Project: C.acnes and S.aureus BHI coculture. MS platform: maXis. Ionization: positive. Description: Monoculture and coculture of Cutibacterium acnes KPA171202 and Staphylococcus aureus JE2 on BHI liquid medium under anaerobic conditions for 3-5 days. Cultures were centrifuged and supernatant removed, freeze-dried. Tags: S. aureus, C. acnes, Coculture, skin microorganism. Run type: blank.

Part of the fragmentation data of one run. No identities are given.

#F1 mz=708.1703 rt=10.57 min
m/z 223.0627/22, 224.0652/12, 225.0608/14, 285.0092/9, 286.0106/11, 287.0054/11, 299.0621/19, 300.0635/12, 301.0599/24, 302.0616/8, 355.0680/17, 356.0713/23, 357.0681/38, 358.0697/22, 359.0264/13, 359.0655/9, 360.0284/11, 361.0240/25, 362.0265/14, 373.0995/9, 431.0875/7, 708.1699/100

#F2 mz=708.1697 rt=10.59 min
m/z 167.0547/11, 223.0628/22, 224.0637/13, 225.0559/12, 227.0414/9, 285.0092/9, 286.0081/9, 287.0066/15, 299.0619/19, 300.0598/16, 301.0591/25, 302.0592/8, 355.0695/14, 356.0714/23, 357.0685/34, 358.0678/22, 359.0306/12, 359.0658/8, 360.0294/17, 361.0278/22, 362.0242/11, 708.1683/100

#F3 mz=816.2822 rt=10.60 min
m/z 132.1022/100, 133.1060/11, 167.0603/2, 170.1076/3, 223.0620/8, 239.0894/3, 285.0103/6, 297.0824/3, 299.0637/6, 355.0699/14, 359.0339/7, 371.1049/5, 429.0938/6, 430.0861/2, 445.1255/2, 615.2712/2

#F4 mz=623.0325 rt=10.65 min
m/z 269.9359/5, 287.9505/5, 289.9437/6, 291.9368/5, 329.9621/4, 331.9530/9, 351.9597/8, 353.9549/4, 391.9748/5, 393.9702/23, 395.9668/4, 413.9761/12, 415.9723/15, 455.9892/15, 457.9831/5, 475.9937/23, 477.9889/35, 478.9864/5, 540.0053/100, 541.0086/10, 558.0160/32, 623.0320/90

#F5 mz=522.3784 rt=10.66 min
m/z 123.0411/6, 124.1203/7, 132.1023/11, 149.0221/100, 150.0245/14, 166.0880/6, 167.0351/20, 224.2039/6, 226.0755/6, 269.1189/6, 501.3059/5, 504.4502/5, 520.4131/9

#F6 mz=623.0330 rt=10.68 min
m/z 269.9353/4, 287.9459/4, 289.9410/6, 290.9254/5, 331.9529/11, 349.9647/4, 351.9586/7, 353.9573/5, 393.9696/19, 413.9778/14, 415.9717/11, 455.9868/15, 457.9811/5, 475.9929/21, 477.9889/38, 478.9813/4, 540.0057/90, 541.0103/12, 558.0154/31, 559.0212/4, 623.0326/100

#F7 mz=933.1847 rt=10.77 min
m/z 167.0531/5, 223.0618/9, 287.9947/4, 299.0610/15, 343.0062/5, 356.0697/5, 357.0657/9, 359.0242/12, 359.0639/6, 361.0289/9, 372.0944/4, 373.1015/8, 415.0408/7, 416.0606/4, 418.9881/8, 490.0508/5, 506.0927/5, 566.0831/4, 931.1992/5, 933.1827/100

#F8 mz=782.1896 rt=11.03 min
m/z 167.0556/10, 223.0616/17, 224.0639/10, 225.0601/11, 227.0400/8, 287.0068/9, 299.0630/25, 300.0660/18, 301.0603/20, 302.0591/11, 355.0659/34, 356.0714/36, 357.0662/37, 358.0661/16, 359.0256/10, 360.0284/14, 361.0263/18, 362.0276/11, 372.1018/11, 374.0987/7, 432.0894/9, 782.1883/100

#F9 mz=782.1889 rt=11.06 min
m/z 167.0548/6, 223.0636/11, 225.0567/8, 285.0099/7, 286.0116/7, 287.0078/7, 299.0622/14, 300.0637/10, 301.0596/14, 302.0568/6, 355.0681/19, 356.0704/22, 357.0678/33, 358.0670/12, 359.0287/7, 360.0283/10, 361.0255/13, 362.0265/6, 373.0955/9, 431.0854/8, 432.0864/5, 782.1877/100

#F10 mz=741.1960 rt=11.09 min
m/z 149.0423/13, 167.0555/41, 168.0581/11, 225.0478/23, 226.0407/9, 239.0933/33, 240.0903/8, 281.0516/11, 285.0078/18, 286.0126/9, 299.0616/100, 300.0597/19, 301.0578/23, 341.0219/14, 344.9736/20, 345.9755/14, 355.0667/10, 359.0269/23, 360.0324/11, 415.0418/11, 416.0307/13, 503.1174/8

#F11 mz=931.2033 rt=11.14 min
m/z 167.0534/15, 223.0642/30, 226.0658/11, 227.0637/6, 266.9964/7, 287.0126/8, 299.0622/29, 300.0662/11, 301.0575/16, 355.0692/39, 356.0703/21, 357.0710/18, 358.0685/13, 359.0334/13, 360.0263/9, 361.0257/7, 371.0988/13, 373.0850/15, 431.0849/15, 432.0805/8, 929.2301/9, 931.2066/100

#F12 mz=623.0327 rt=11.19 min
m/z 125.9882/6, 269.9377/5, 274.9321/5, 289.9427/10, 331.9516/15, 333.9471/6, 353.9466/6, 373.9706/6, 393.9688/23, 395.9622/8, 413.9785/21, 415.9695/12, 416.9621/5, 455.9871/17, 457.9783/6, 475.9916/28, 477.9906/36, 478.9918/9, 540.0053/99, 541.0076/10, 558.0169/42, 623.0334/100

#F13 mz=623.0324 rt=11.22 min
m/z 287.9456/6, 289.9419/10, 290.9320/6, 291.9371/6, 331.9513/10, 351.9563/11, 373.9686/7, 393.9725/23, 395.9645/6, 411.9872/4, 413.9804/14, 415.9738/10, 416.9552/4, 455.9882/16, 457.9887/4, 475.9923/21, 477.9890/35, 478.9935/6, 540.0068/100, 541.0152/15, 558.0189/28, 623.0330/90

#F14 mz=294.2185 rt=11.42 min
m/z 109.1054/4, 121.0821/4, 125.0682/31, 125.1038/5, 126.0800/5, 133.0996/4, 137.0694/8, 162.0863/5, 190.0928/5, 191.1194/14, 193.1301/9, 215.0951/4, 221.1651/39, 231.0616/4, 231.1360/5, 237.1150/7, 247.1427/19, 249.1601/100, 250.1585/20, 252.0254/4, 292.2038/8, 294.2192/27

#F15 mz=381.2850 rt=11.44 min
m/z 99.0701/6, 103.1234/6, 112.0737/15, 126.0938/23, 180.1005/13, 197.1154/6, 209.0818/7, 225.1582/17, 234.1156/41, 235.1422/9, 236.1280/14, 237.1291/7, 263.1768/7, 279.1704/16, 280.1819/9, 291.1701/61, 292.1693/7, 308.2002/8, 334.2117/7, 336.2295/73, 379.2561/10, 381.2885/100

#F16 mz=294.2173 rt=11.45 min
m/z 95.0598/5, 108.0790/5, 125.0720/28, 137.0685/12, 138.0706/8, 162.0891/9, 164.9986/5, 190.0692/9, 191.1143/4, 193.1282/13, 219.1488/6, 221.1360/8, 221.1635/38, 228.0165/4, 237.1252/5, 247.1441/26, 248.1558/7, 249.1585/100, 250.1633/10, 254.2709/4, 294.2187/44

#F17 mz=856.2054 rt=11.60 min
m/z 167.0535/7, 223.0638/10, 225.0440/9, 285.0072/11, 286.0071/6, 287.0088/12, 299.0650/12, 300.0634/6, 301.0554/7, 355.0713/17, 356.0716/28, 357.0667/27, 358.0690/15, 359.0279/14, 360.0288/7, 361.0237/12, 362.0331/6, 372.1004/10, 373.1079/8, 431.0885/6, 447.1182/6, 856.2071/100

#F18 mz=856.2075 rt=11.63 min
m/z 223.0653/6, 224.0617/4, 225.0441/6, 285.0079/5, 299.0627/14, 300.0616/12, 301.0584/9, 302.0571/5, 355.0685/24, 356.0713/23, 357.0669/32, 358.0671/15, 359.0254/9, 359.0672/5, 360.0331/7, 361.0276/12, 371.1011/7, 372.1005/8, 373.0977/10, 374.0966/6, 431.0832/8, 856.2068/100

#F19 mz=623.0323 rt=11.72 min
m/z 204.9725/8, 287.9486/7, 289.9425/9, 291.9388/9, 329.9603/8, 331.9543/17, 351.9575/12, 371.9672/6, 373.9645/9, 391.9774/7, 393.9708/15, 413.9771/15, 415.9733/18, 455.9852/15, 457.9818/10, 475.9964/33, 477.9899/38, 478.9866/8, 540.0057/100, 541.0110/22, 558.0240/28, 623.0331/85

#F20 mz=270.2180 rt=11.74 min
m/z 112.0752/4, 123.0824/6, 126.0894/6, 140.1059/14, 141.0881/6, 148.0870/4, 154.0907/4, 167.1161/28, 168.1029/27, 169.0850/14, 196.1353/4, 197.0009/4, 197.1285/5, 207.1483/13, 208.1462/5, 210.1130/5, 224.1281/28, 225.1590/100, 226.1421/43, 227.1499/10, 254.2417/6, 270.2151/7

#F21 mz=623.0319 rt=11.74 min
m/z 204.9709/9, 248.9791/7, 267.9430/7, 289.9447/8, 290.9255/7, 292.9255/8, 329.9534/8, 331.9529/14, 351.9594/13, 353.9550/10, 373.9709/9, 393.9705/23, 413.9783/17, 415.9702/9, 455.9868/16, 475.9920/32, 477.9864/42, 478.9930/6, 540.0082/94, 540.9972/13, 558.0164/39, 623.0333/100

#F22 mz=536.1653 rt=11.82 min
m/z 111.0803/5, 149.0440/6, 167.0537/42, 168.0591/5, 225.0358/5, 239.0982/17, 281.0514/17, 281.2921/6, 282.2786/18, 283.0524/6, 283.2847/12, 299.0595/100, 299.3113/5, 300.0582/25, 301.0584/12, 344.9776/19, 345.9807/9, 415.0337/20, 416.0452/6, 417.0298/5, 489.2598/5, 503.0967/6

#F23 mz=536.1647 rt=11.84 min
m/z 147.0647/3, 149.0446/12, 167.0547/50, 168.0561/6, 223.0630/7, 225.0422/11, 239.0943/14, 281.0514/14, 282.0495/5, 282.2801/4, 283.0293/6, 299.0623/100, 300.0628/27, 301.0591/11, 326.9666/4, 344.9777/18, 345.9802/5, 346.9745/6, 359.0275/10, 360.0309/5, 415.0388/15, 416.0369/4

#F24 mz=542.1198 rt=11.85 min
m/z 111.1143/3, 138.0130/3, 144.9972/4, 149.0466/3, 150.0416/9, 161.0133/3, 167.0514/8, 168.0532/7, 169.0511/6, 176.0636/5, 224.1702/4, 241.0914/4, 282.0477/6, 299.0689/6, 300.0664/11, 301.0646/14, 302.0587/8, 303.0547/7, 346.9705/3, 360.0247/3, 420.0497/3, 542.1224/100

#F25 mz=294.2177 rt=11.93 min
m/z 124.0700/5, 125.0696/29, 137.0693/23, 152.1052/5, 162.0932/6, 164.9977/5, 176.1074/4, 191.1156/5, 192.1219/5, 193.1340/16, 204.9875/4, 221.1649/26, 222.1644/8, 223.1529/4, 237.1228/10, 239.1314/6, 247.1415/15, 249.1608/100, 250.1662/12, 251.1621/4, 254.2793/6, 294.2170/35

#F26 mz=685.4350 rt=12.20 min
m/z 248.0485/6, 326.0463/6, 357.0582/7, 359.0302/6, 396.1551/5, 412.1790/7, 685.4408/100

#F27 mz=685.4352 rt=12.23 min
m/z 106.9648/3, 135.0436/3, 167.0545/3, 285.0104/3, 355.0667/5, 357.0644/3, 371.0088/3, 391.2390/3, 430.0896/3, 497.2638/3, 622.0353/3, 647.0361/3, 685.4358/100

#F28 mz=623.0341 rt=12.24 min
m/z 102.1278/7, 254.9251/9, 274.9402/8, 291.9388/7, 311.9425/8, 329.9526/9, 331.9506/17, 351.9501/13, 353.9629/7, 373.9641/11, 393.9718/14, 413.9776/11, 415.9731/14, 455.9828/16, 475.9991/24, 477.9882/34, 540.0026/82, 541.0150/14, 558.0198/19, 619.4465/6, 621.4268/9, 623.0314/100

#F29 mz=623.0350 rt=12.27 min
m/z 179.1102/7, 285.9546/8, 289.9336/7, 291.9342/7, 331.9525/17, 333.9448/7, 351.9673/12, 352.9506/11, 353.9550/7, 393.9626/33, 395.9656/8, 413.9749/12, 415.9678/16, 455.9884/12, 475.9989/34, 477.9875/31, 540.0076/100, 541.0053/8, 558.0163/28, 559.0262/7, 621.4677/12, 623.0344/72

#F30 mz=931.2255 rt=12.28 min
m/z 223.0616/13, 225.0583/6, 242.1120/5, 286.0135/8, 299.0614/7, 301.0583/15, 302.0594/5, 344.0286/5, 355.0646/14, 356.0673/5, 357.0712/21, 358.0705/13, 359.0355/5, 360.0368/8, 362.0258/7, 363.0338/5, 371.1006/11, 373.1009/6, 429.0941/8, 449.1044/5, 929.2250/100, 931.2206/97

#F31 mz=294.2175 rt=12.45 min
m/z 114.0311/7, 119.0874/6, 125.0723/14, 137.0684/26, 152.1077/6, 175.0862/8, 179.1067/7, 181.9977/7, 193.1350/6, 194.1610/6, 206.0681/5, 221.1654/37, 222.1975/5, 224.1173/8, 247.1371/14, 248.1501/7, 249.1594/100, 250.1660/14, 292.1994/13, 294.2149/43

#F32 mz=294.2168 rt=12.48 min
m/z 125.0692/24, 126.0722/11, 135.1033/5, 137.0691/31, 138.0733/7, 162.0908/10, 163.0982/7, 164.1096/5, 165.0011/5, 180.0951/6, 184.0350/5, 191.1172/12, 193.1331/29, 221.1659/29, 222.1663/9, 237.1434/6, 247.1435/50, 248.1504/15, 248.2003/6, 249.1593/100, 250.1632/15, 294.2176/40

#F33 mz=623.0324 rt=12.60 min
m/z 245.9385/9, 246.9900/7, 287.9508/12, 291.9291/7, 329.9550/7, 331.9561/16, 351.9559/9, 354.3041/8, 393.9610/15, 411.9777/8, 414.9871/8, 416.9574/8, 455.9920/37, 457.9819/14, 475.9955/23, 477.9904/27, 540.0001/64, 558.0179/13, 620.4000/9, 620.4614/7, 621.4292/11, 623.0286/100

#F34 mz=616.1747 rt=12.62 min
m/z 167.0557/33, 168.0563/33, 239.0967/100, 240.0957/67, 241.0919/82, 242.0940/22, 285.0099/45, 286.0116/33, 287.0074/51, 288.0078/24, 299.0620/34, 300.0599/51, 301.0599/72, 302.0596/37, 303.0195/27, 355.0722/39, 356.0753/43, 357.0692/92, 358.0664/67, 359.0650/47, 420.9943/34, 421.9969/25

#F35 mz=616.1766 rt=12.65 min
m/z 167.0536/38, 168.0548/28, 169.0515/27, 239.0946/85, 240.0935/42, 241.0929/72, 285.0079/48, 286.0074/44, 287.0080/53, 288.0103/36, 299.0602/38, 300.0615/40, 301.0601/49, 302.0605/28, 355.0664/28, 356.0701/54, 357.0679/100, 358.0657/80, 359.0676/57, 420.9953/32, 421.9921/30, 422.9905/30

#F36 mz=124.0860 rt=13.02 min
m/z 105.0728/4, 107.0597/24, 121.0752/3, 124.0860/100

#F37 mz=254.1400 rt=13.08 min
m/z 107.0585/39, 108.0794/9, 112.0836/7, 135.1133/6, 148.0865/15, 156.0714/6, 159.0884/9, 171.0780/9, 172.0871/28, 173.0858/8, 174.0801/8, 186.0997/5, 198.0918/7, 210.1142/44, 212.1266/6, 213.1122/28, 213.1422/5, 214.1156/8, 223.1326/5, 240.1258/7, 252.1567/5, 254.1408/100

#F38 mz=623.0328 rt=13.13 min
m/z 274.9323/4, 287.9471/4, 289.9438/8, 290.9286/5, 331.9533/11, 351.9593/8, 353.9555/5, 393.9703/22, 395.9673/4, 413.9760/13, 415.9717/14, 416.9599/4, 455.9864/20, 457.9821/7, 475.9934/24, 477.9893/40, 478.9837/5, 540.0059/96, 541.0098/14, 558.0172/34, 559.0200/5, 623.0314/100

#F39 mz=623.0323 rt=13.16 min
m/z 287.9462/4, 289.9446/7, 331.9529/11, 333.9498/4, 351.9607/7, 353.9558/5, 393.9706/22, 395.9649/4, 413.9760/12, 415.9730/13, 455.9865/17, 457.9811/6, 475.9948/21, 477.9890/35, 478.9853/5, 540.0063/91, 541.0083/12, 558.0161/31, 623.0315/100

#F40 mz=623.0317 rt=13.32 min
m/z 269.9366/5, 287.9479/5, 289.9429/6, 329.9587/5, 331.9536/12, 333.9487/4, 351.9604/9, 353.9573/5, 373.9635/5, 393.9703/21, 395.9665/5, 413.9762/18, 415.9730/13, 455.9873/20, 457.9840/7, 475.9937/23, 477.9882/40, 478.9852/5, 540.0060/100, 541.0080/12, 558.0169/34, 623.0322/91

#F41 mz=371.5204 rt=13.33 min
m/z 143.0530/61, 247.9288/84, 257.0647/64, 266.9337/58, 284.9596/56, 287.9639/70, 296.9780/59, 299.0024/61, 311.3657/56, 318.0003/100, 349.9612/55, 353.9785/54, 355.9526/78

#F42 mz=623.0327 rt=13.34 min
m/z 269.9378/5, 287.9486/4, 289.9437/8, 290.9279/4, 291.9391/4, 331.9545/12, 351.9599/8, 353.9557/4, 393.9702/25, 395.9677/4, 413.9776/15, 415.9726/12, 455.9873/19, 457.9835/6, 475.9943/23, 477.9891/36, 478.9887/5, 540.0059/100, 541.0089/12, 558.0173/35, 559.0189/4, 623.0320/97

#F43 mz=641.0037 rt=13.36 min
m/z 102.0553/14, 113.0715/14, 113.1042/15, 225.8968/14, 373.9712/16, 415.7505/13, 451.6713/20, 502.8014/15, 515.3088/18, 529.8070/18, 543.4376/13, 552.9836/15, 602.0258/100, 603.0280/15, 622.0302/52, 623.0375/14, 628.1675/18

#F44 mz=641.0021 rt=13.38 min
m/z 145.0442/15, 170.0432/17, 211.1952/17, 213.0875/23, 287.9387/15, 403.0531/17, 409.6900/20, 415.8274/14, 423.1827/16, 523.6320/15, 534.9178/20, 540.0070/14, 544.8514/15, 584.9019/14, 602.0259/100, 622.0245/50, 639.2389/18

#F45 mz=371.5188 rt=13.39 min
m/z 138.9834/81, 169.0258/67, 227.9003/73, 238.9934/69, 250.9343/69, 271.9279/100, 272.0009/70, 284.9283/73, 289.9490/69, 289.9761/74, 290.9706/77, 295.9875/81, 302.0643/74, 313.9583/71, 330.8848/76

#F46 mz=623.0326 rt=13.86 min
m/z 269.9379/4, 289.9431/7, 291.9388/5, 329.9576/4, 331.9541/11, 333.9505/4, 351.9605/8, 353.9570/4, 373.9640/4, 393.9702/22, 413.9774/15, 415.9725/14, 455.9882/19, 457.9843/6, 475.9941/23, 477.9900/36, 478.9914/4, 540.0067/100, 541.0099/12, 558.0171/34, 559.0204/4, 623.0323/96

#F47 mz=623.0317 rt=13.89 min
m/z 269.9370/4, 287.9464/4, 289.9430/6, 290.9279/5, 331.9543/12, 333.9511/4, 351.9596/9, 353.9553/5, 373.9639/4, 393.9700/22, 413.9770/15, 415.9728/14, 455.9870/20, 457.9825/7, 475.9929/23, 477.9894/39, 478.9884/4, 540.0059/100, 541.0098/11, 558.0161/30, 559.0148/4, 623.0312/94

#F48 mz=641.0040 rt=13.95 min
m/z 138.0573/15, 217.0319/11, 384.1205/11, 422.2738/12, 453.9779/11, 517.9991/15, 561.9941/11, 602.0207/100, 622.0222/13
